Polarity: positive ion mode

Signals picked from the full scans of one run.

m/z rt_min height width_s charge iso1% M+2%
141.988 13.95 3.4e1 7 - - -
186.981 13.95 3.2e1 8 - - -
505.245 13.95 2.4e1 4 - - -
491.180 13.96 2.1e1 8 - - -
337.277 13.97 5.1e1 5 - - -
101.012 14.00 1.2e1 7 - - -
184.989 14.00 6.1e1 39 - - -
165.986 14.00 1.5e1 6 - - -
137.965 14.01 1.3e1 4 - - -
113.014 14.02 2.8e1 10 - - -
417.238 14.03 2.5e1 4 - - -
154.970 14.03 1.3e1 8 - - -
101.509 14.03 1.3e1 8 - - -
263.245 14.05 3.5e1 4 - - -
186.983 14.05 3.3e1 3 1 15 -
144.988 14.05 1.7e1 4 - - -
143.963 14.06 6.3e1 27 - - -
223.993 14.06 2.8e1 4 - - -
445.135 14.06 2.3e1 4 - - -
256.922 14.06 1.2e1 3 - - -
140.996 14.07 4.3e1 26 - - -
494.181 14.07 1.4e1 4 - - -
113.965 14.08 2.1e1 11 - - -
117.965 14.08 1.4e1 4 - - -
263.240 14.09 2.7e1 4 - - -
435.262 14.09 1.7e1 5 - - -
245.223 14.09 1.1e1 6 - - -
337.276 14.10 4.7e1 9 - - -
284.916 14.10 2.3e1 14 - - -
110.019 14.10 2.0e1 4 - - -
338.294 14.11 2.1e1 5 - - -
417.253 14.12 3.0e1 4 - - -
101.073 14.12 2.7e1 16 - - -
418.249 14.12 1.2e1 4 - - -
309.104 14.13 2.4e1 4 - - -
435.083 14.13 2.4e1 4 - - -
746.553 14.13 1.7e1 6 - - -
610.366 14.15 5.3e1 4 - - -
332.151 14.15 3.8e1 5 - - -
338.148 14.15 3.2e1 3 - - -
339.152 14.15 2.1e1 4 - - -
195.141 14.15 1.8e1 4 - - -
243.892 14.16 4.8e1 5 - - -
243.216 14.16 3.5e1 4 - - -
109.106 14.16 2.2e1 6 - - -
186.981 14.16 2.1e1 4 - - -
320.266 14.16 1.4e1 3 - - -
437.079 14.16 1.2e1 4 - - -
101.009 14.16 1.2e1 22 - - -
235.171 14.16 3.0e1 4 - - -
313.911 14.16 1.2e1 4 - - -
101.069 14.17 1.7e1 5 - - -
182.965 14.19 4.0e1 11 - - -
115.969 14.19 2.7e1 7 - - -
498.312 14.19 1.6e1 2 - - -
337.281 14.20 3.9e1 6 - - -
729.508 14.20 2.4e1 8 - - -
138.980 14.20 1.5e1 9 - - -
497.317 14.22 4.7e1 6 - - -
734.455 14.22 3.4e1 5 - - -
184.992 14.22 5.2e1 5 - - -
335.262 14.22 2.1e1 6 - - -
491.174 14.22 1.4e1 8 - - -
384.199 14.23 6.0e1 9 - - -
693.463 14.23 2.1e1 9 - - -
526.430 14.23 1.7e1 6 - - -
728.491 14.24 4.3e1 6 - - -
112.519 14.24 3.9e1 59 - - -
385.196 14.24 3.4e1 4 - - -
223.997 14.24 2.7e1 8 - - -
417.245 14.24 2.0e1 4 - - -
550.418 14.25 3.3e1 5 - - -
352.325 14.25 1.2e1 6 - - -
384.700 14.26 2.4e1 8 - - -
813.404 14.26 1.6e1 8 - - -
284.918 14.27 2.3e1 10 - - -
145.952 14.27 2.0e1 5 - - -
767.378 14.27 1.6e1 3 - - -
113.969 14.27 1.8e1 5 - - -
615.418 14.28 4.8e1 4 - - -
550.429 14.28 2.1e1 4 - - -
510.437 14.28 1.2e1 3 - - -
244.887 14.28 1.1e1 6 - - -
616.417 14.29 6.3e1 6 - - -
615.409 14.29 4.2e1 8 - - -
672.423 14.29 3.5e1 4 - - -
263.246 14.29 1.6e1 6 - - -
635.443 14.29 1.6e1 3 - - -
492.461 14.29 1.2e1 4 - - -
343.232 14.29 1.1e1 4 - - -
184.990 14.30 6.3e1 4 - - -
581.400 14.30 1.8e1 5 - - -
573.392 14.31 3.1e1 5 - - -
673.432 14.32 1.8e1 6 - - -
140.999 14.33 4.5e1 17 - - -
158.961 14.37 1.1e1 4 - - -
144.986 14.38 1.6e1 4 - - -
102.126 14.38 1.1e1 6 - - -
100.012 14.38 2.3e1 13 - - -
113.966 14.38 1.7e1 4 - - -
117.961 14.38 1.4e1 4 - - -
552.562 14.38 1.1e1 4 - - -
113.017 14.40 3.6e1 30 - - -
417.242 14.40 1.2e1 5 - - -
182.966 14.41 4.2e1 4 - - -
101.012 14.41 1.4e1 6 - - -
554.563 14.42 1.4e1 4 - - -
140.996 14.43 3.8e1 7 - - -
284.921 14.43 2.4e1 10 - - -
142.991 14.44 2.2e1 10 - - -
165.991 14.44 1.6e1 3 - - -
927.227 14.44 1.1e1 6 - - -
494.472 14.45 1.3e1 9 - - -
113.967 14.46 1.7e1 8 - - -
367.198 14.47 4.4e1 4 - - -
337.277 14.47 2.2e1 5 - - -
186.983 14.48 3.6e1 10 - - -
145.962 14.48 2.6e1 6 - - -
101.507 14.49 1.6e1 6 - - -
115.969 14.50 3.0e1 5 - - -
615.240 14.50 1.1e1 4 - - -
243.888 14.51 5.2e1 7 - - -
241.885 14.51 2.5e1 8 - - -
492.465 14.51 1.4e1 4 - - -
256.924 14.51 1.3e1 7 - - -
508.488 14.54 1.4e1 5 - - -
244.891 14.54 1.7e1 5 - - -
114.075 14.54 1.3e1 4 - - -
536.529 14.54 1.2e1 5 - - -
576.584 14.54 1.1e1 6 - - -
149.030 14.55 1.2e1 3 - - -
518.476 14.56 1.1e1 3 - - -
639.115 14.57 1.5e1 3 - - -
290.610 14.57 1.3e1 4 - - -
417.241 14.58 1.4e1 5 - - -
564.555 14.58 1.3e1 6 - - -
145.961 14.59 2.5e1 17 - - -
606.596 14.59 1.5e1 4 - - -
338.342 14.60 1.6e1 5 - - -
101.505 14.60 1.4e1 6 - - -
257.268 14.60 5.6e1 4 - - -
542.193 14.60 1.5e1 4 - - -
138.981 14.60 1.4e1 4 - - -
590.561 14.61 1.3e1 4 - - -
112.522 14.62 2.9e1 4 - - -
592.598 14.62 1.4e1 6 - - -
165.991 14.62 1.3e1 12 - - -
243.892 14.63 5.2e1 8 - - -
483.273 14.63 4.2e1 4 1 27 -
592.581 14.63 1.2e1 6 - - -
608.589 14.63 1.1e1 3 - - -
506.264 14.64 3.6e1 4 - - -
613.223 14.64 2.9e1 3 - - -
223.989 14.65 3.5e1 8 - - -
284.924 14.65 2.1e1 7 - - -
522.511 14.65 1.8e1 5 - - -
588.255 14.65 1.4e1 5 - - -
721.388 14.65 1.2e1 2 - - -
682.361 14.66 4.5e1 4 - - -
367.627 14.66 3.5e1 4 - - -
270.606 14.66 2.4e1 5 - - -
186.990 14.66 2.1e1 6 - - -
620.609 14.66 2.0e1 5 - - -
337.277 14.66 1.8e1 9 - - -
614.232 14.66 1.3e1 4 - - -
696.354 14.66 1.2e1 4 - - -
659.294 14.67 5.1e1 6 - - -
140.996 14.67 3.9e1 8 - - -
466.442 14.67 1.6e1 8 - - -
510.523 14.67 1.1e1 7 - - -
726.482 14.68 2.7e1 6 - - -
110.019 14.68 1.9e1 6 - - -
144.986 14.68 1.8e1 12 - - -
101.013 14.68 1.4e1 3 - - -
538.534 14.68 1.2e1 6 - - -
540.204 14.70 4.3e1 3 - - -
965.545 14.70 3.8e1 3 - - -
354.345 14.70 2.2e1 4 - - -
579.216 14.70 2.0e1 4 - - -
578.574 14.70 1.6e1 6 - - -
580.583 14.70 1.6e1 3 - - -
543.192 14.70 1.2e1 6 - - -
483.284 14.71 5.9e1 4 - - -
145.956 14.71 2.3e1 5 - - -
511.234 14.71 2.1e1 9 - - -
271.097 14.71 5.4e1 5 - - -
503.225 14.71 1.3e1 7 - - -
140.999 14.72 4.5e1 13 - - -
245.888 14.72 2.6e1 8 - - -
468.439 14.72 2.0e1 6 - - -
1022.470 14.72 1.2e1 5 - - -
502.727 14.72 1.2e1 7 - - -
483.273 14.73 5.9e1 6 1 38 -
580.212 14.73 1.4e1 3 - - -
291.120 14.73 1.2e1 4 - - -
271.100 14.75 5.8e1 17 - - -
290.614 14.75 3.3e1 11 - - -
537.191 14.75 3.0e1 6 - - -
536.199 14.75 2.6e1 3 - - -
271.598 14.75 1.9e1 8 - - -
606.604 14.75 1.5e1 3 - - -
520.489 14.76 1.9e1 4 - - -
534.517 14.76 1.8e1 4 - - -
540.197 14.76 6.0e1 9 - - -
467.278 14.76 3.7e1 6 - - -
312.263 14.76 2.9e1 9 - - -
552.558 14.76 2.0e1 8 - - -
564.544 14.76 1.9e1 3 - - -
673.439 14.76 1.1e1 8 - - -
965.556 14.77 4.4e1 8 - - -
115.969 14.77 2.6e1 4 - - -
1021.454 14.77 2.6e1 7 - - -
433.239 14.77 2.6e1 6 - - -
988.519 14.77 1.5e1 2 - - -
117.962 14.78 1.4e1 4 - - -
291.619 14.79 2.0e1 8 - - -
506.480 14.79 1.7e1 8 - - -
223.993 14.80 3.7e1 13 - - -
270.603 14.80 3.1e1 6 - - -
606.589 14.80 1.9e1 4 - - -
101.009 14.81 1.4e1 7 - - -
621.624 14.81 1.2e1 3 - - -
662.667 14.81 1.1e1 4 - - -
142.991 14.82 2.0e1 3 - - -
648.642 14.82 1.9e1 3 - - -
291.121 14.82 1.1e1 3 - - -
506.267 14.82 4.9e1 9 - - -
511.228 14.82 2.1e1 9 - - -
502.225 14.82 1.8e1 7 - - -
514.323 14.82 1.3e1 7 - - -
507.255 14.83 2.7e1 4 - - -
502.738 14.83 1.1e1 4 - - -
508.481 14.84 2.0e1 3 - - -
534.492 14.84 1.9e1 6 - - -
484.497 14.84 1.4e1 6 - - -
590.576 14.85 2.1e1 6 - - -
102.129 14.85 1.3e1 9 - - -
452.407 14.85 1.1e1 4 - - -
966.547 14.86 2.3e1 6 - - -
101.012 14.86 2.2e1 6 - - -
532.482 14.86 1.7e1 7 - - -
1023.457 14.86 1.7e1 5 - - -
548.522 14.86 1.6e1 3 - - -
641.106 14.87 2.8e1 4 - - -
537.200 14.87 2.5e1 3 - - -
606.599 14.87 2.4e1 3 - - -
494.488 14.87 2.1e1 4 - - -
522.517 14.87 2.1e1 6 - - -
552.552 14.87 1.8e1 6 - - -
138.977 14.87 1.8e1 4 - - -
507.486 14.87 1.6e1 5 - - -
304.981 14.87 1.4e1 5 - - -
578.203 14.87 4.3e1 24 - - -
241.890 14.87 2.8e1 17 - - -
484.283 14.87 1.9e1 7 - - -
563.543 14.87 1.6e1 4 - - -
165.995 14.87 1.4e1 8 - - -
292.120 14.87 1.0e1 5 - - -
543.198 14.88 3.2e1 4 - - -
685.119 14.88 2.9e1 4 - - -
269.096 14.88 1.3e1 5 - - -
506.262 14.89 4.7e1 8 - - -
433.233 14.89 2.3e1 4 - - -
562.535 14.89 2.0e1 5 - - -
512.233 14.89 1.5e1 4 - - -
687.133 14.90 2.4e1 13 - - -
636.641 14.90 2.0e1 3 - - -
602.565 14.90 1.9e1 3 - - -
549.532 14.90 1.2e1 5 - - -
987.533 14.91 2.4e1 11 - - -
968.558 14.91 1.7e1 4 - - -
650.673 14.91 1.4e1 6 - - -
594.598 14.92 2.1e1 5 - - -
156.993 14.92 1.4e1 7 - - -
509.487 14.92 1.2e1 3 - - -
608.611 14.93 2.0e1 3 - - -
526.535 14.93 1.4e1 8 - - -
639.126 14.93 4.2e1 18 - - -
270.601 14.93 2.7e1 8 - - -
492.462 14.93 1.6e1 5 - - -
114.019 14.93 1.4e1 8 - - -
154.964 14.93 1.1e1 4 - - -
624.201 14.93 1.1e1 7 - - -
115.967 14.94 3.4e1 8 - - -
592.591 14.94 2.4e1 5 1 58 -
534.518 14.94 2.1e1 5 - - -
715.203 14.94 1.5e1 3 - - -
580.590 14.95 3.0e1 4 - - -
480.453 14.95 2.2e1 14 - - -
142.995 14.95 2.2e1 4 - - -
482.473 14.95 2.2e1 5 - - -
620.602 14.95 2.0e1 7 - - -
582.236 14.95 1.9e1 8 - - -
110.017 14.95 1.7e1 5 - - -
606.600 14.96 2.7e1 5 - - -
256.922 14.96 1.8e1 3 - - -
518.473 14.96 1.7e1 4 - - -
286.916 14.96 1.5e1 3 - - -
967.566 14.97 3.1e1 5 - - -
989.516 14.97 2.9e1 3 - - -
594.608 14.97 2.0e1 7 - - -
532.499 14.97 1.7e1 4 - - -
263.240 14.98 4.8e1 5 - - -
483.286 14.98 3.8e1 6 - - -
989.540 14.98 2.5e1 6 - - -
141.959 14.98 2.3e1 5 - - -
354.342 14.98 5.0e1 8 - - -
284.921 14.98 3.2e1 8 - - -
580.222 14.98 3.1e1 7 - - -
335.169 14.98 2.1e1 4 - - -
136.026 14.98 1.4e1 6 - - -
483.271 14.99 3.7e1 7 - - -
508.500 14.99 2.6e1 4 - - -
524.528 14.99 2.5e1 4 - - -
564.563 14.99 2.4e1 6 - - -
968.542 14.99 2.1e1 7 - - -
146.985 14.99 1.9e1 4 - - -
313.907 14.99 1.7e1 3 - - -
686.134 14.99 1.7e1 3 - - -
536.190 14.99 1.6e1 6 - - -
271.607 14.99 1.5e1 5 - - -
304.977 15.00 2.1e1 5 - - -
532.491 15.00 1.6e1 8 - - -
664.681 15.00 1.4e1 6 - - -
575.545 15.00 1.2e1 5 - - -
102.508 15.00 1.2e1 3 - - -
449.263 15.01 5.3e1 6 - - -
165.993 15.01 2.7e1 6 - - -
241.889 15.01 2.1e1 6 - - -
544.206 15.01 1.8e1 4 - - -
537.514 15.01 1.6e1 5 - - -
223.996 15.02 4.7e1 9 - - -
548.522 15.02 3.2e1 9 - - -
620.614 15.02 2.8e1 11 - - -
494.475 15.02 2.5e1 7 - - -
492.470 15.02 1.7e1 4 - - -
336.331 15.03 3.3e1 6 - - -
497.484 15.03 1.8e1 7 - - -
182.192 15.03 1.6e1 6 - - -
779.420 15.03 1.4e1 3 - - -
125.980 15.03 1.1e1 5 - - -
302.980 15.04 5.9e1 5 - - -
508.276 15.04 4.2e1 7 - - -
506.263 15.04 3.9e1 10 - - -
284.917 15.04 3.0e1 3 - - -
588.558 15.04 2.1e1 7 - - -
687.135 15.04 2.1e1 4 - - -
511.511 15.04 1.7e1 4 - - -
607.602 15.04 1.6e1 9 - - -
609.620 15.04 1.5e1 4 - - -
675.672 15.04 1.5e1 5 - - -
550.534 15.04 2.8e1 7 - - -
100.957 15.04 1.5e1 9 - - -
137.969 15.04 1.4e1 7 - - -
495.469 15.04 1.4e1 4 - - -
586.533 15.04 1.1e1 4 - - -
543.210 15.05 5.7e1 7 - - -
145.958 15.05 5.1e1 12 - - -
618.602 15.05 2.5e1 9 - - -
604.583 15.05 2.3e1 11 - - -
634.645 15.05 2.1e1 7 - - -
433.249 15.05 1.7e1 4 - - -
660.658 15.05 1.5e1 6 - - -
649.655 15.05 1.1e1 3 - - -
1026.517 15.06 1.4e1 5 - - -
470.473 15.06 1.3e1 6 - - -
636.642 15.07 2.2e1 4 - - -
622.281 15.07 1.6e1 3 3 150 -
538.543 15.08 3.3e1 10 - - -
648.650 15.08 2.6e1 6 - - -
496.477 15.08 2.3e1 4 - - -
581.585 15.08 1.7e1 3 - - -
136.021 15.08 1.3e1 7 - - -
580.213 15.09 4.2e1 4 - - -
245.883 15.09 3.8e1 8 - - -
142.991 15.09 3.5e1 13 - - -
536.518 15.09 3.2e1 4 - - -
596.618 15.09 2.6e1 6 - - -
101.969 15.09 1.8e1 4 - - -
711.157 15.09 1.6e1 5 - - -
312.261 15.09 1.6e1 5 - - -
562.550 15.09 2.8e1 6 - - -
564.553 15.09 2.7e1 4 - - -
117.962 15.09 2.4e1 15 - - -
546.507 15.09 2.3e1 5 - - -
125.971 15.09 1.4e1 9 - - -
688.116 15.09 1.3e1 3 - - -
576.561 15.10 3.1e1 5 - - -
286.914 15.10 2.5e1 5 - - -
682.163 15.10 2.4e1 3 - - -
584.215 15.10 1.2e1 3 - - -
115.968 15.11 6.0e1 37 - - -
542.216 15.11 5.6e1 12 - - -
448.266 15.11 4.6e1 3 - - -
271.106 15.11 2.6e1 5 - - -
612.565 15.11 1.7e1 6 - - -
572.500 15.11 1.5e1 4 - - -
111.971 15.11 1.2e1 3 - - -
496.489 15.12 2.6e1 9 1 42 -
114.016 15.12 2.4e1 11 - - -
